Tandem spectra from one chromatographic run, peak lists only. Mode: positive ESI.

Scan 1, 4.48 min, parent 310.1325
- 55.055	41
- 95.086	75
- 140.911	43
- 213.080	67
- 239.096	125
- 251.094	90
- 269.106	583
- 287.116	1000
- 288.119	60
- 305.127	918

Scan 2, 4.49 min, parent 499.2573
- 251.095	40
- 269.106	259
- 287.117	1000
- 288.120	73
- 305.127	710
- 499.253	160

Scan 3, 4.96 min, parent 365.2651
- 62.022	19
- 85.917	22
- 262.214	37
- 365.268	1000

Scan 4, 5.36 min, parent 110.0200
- 67.055	42
- 72.937	45
- 77.999	156
- 87.004	1000
- 88.004	49
- 96.009	98

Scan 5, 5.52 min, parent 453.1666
- 56.892	51
- 71.808	50
- 74.681	51
- 74.723	50
- 87.485	46
- 91.868	112
- 117.770	70
- 140.782	59
- 278.416	58
- 453.167	1000

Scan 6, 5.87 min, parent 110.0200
- 77.999	133
- 87.004	1000
- 88.004	57
- 96.009	75

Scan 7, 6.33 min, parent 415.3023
- 83.013	36
- 115.037	366
- 119.086	108
- 128.045	39
- 415.303	1000

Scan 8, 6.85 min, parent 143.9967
- 55.055	42
- 56.965	125
- 62.929	69
- 70.013	303
- 79.018	983
- 84.960	1000
- 88.023	486
- 97.008	59
- 101.950	59
- 102.970	145
- 116.002	62
- 116.972	45
- 120.965	50
- 120.981	56
- 121.966	413
- 122.019	741
- 133.839	44

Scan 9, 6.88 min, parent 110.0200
- 72.937	41
- 77.999	131
- 87.004	1000
- 88.004	89
- 96.009	82
- 97.010	46

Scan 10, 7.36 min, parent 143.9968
- 56.965	125
- 62.929	131
- 70.013	192
- 79.018	1000
- 84.960	792
- 88.023	469
- 91.862	49
- 91.868	47
- 97.991	46
- 102.970	141
- 103.955	101
- 116.972	59
- 117.980	48
- 120.965	140
- 121.966	826
- 122.019	294
- 134.013	54

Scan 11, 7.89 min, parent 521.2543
- 92.982	61
- 102.127	56
- 119.037	57
- 462.241	109
- 521.254	1000

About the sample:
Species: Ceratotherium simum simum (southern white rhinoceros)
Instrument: Q Exactive
Health: healthy
Sex: female
Material: feces
Setting: zoo
Latitude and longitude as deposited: 32.88 N, 117.23 W
Method: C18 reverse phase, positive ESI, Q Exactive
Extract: methanol-water (1:1)
Data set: SD Zoo - Rhino fecal samples 2019
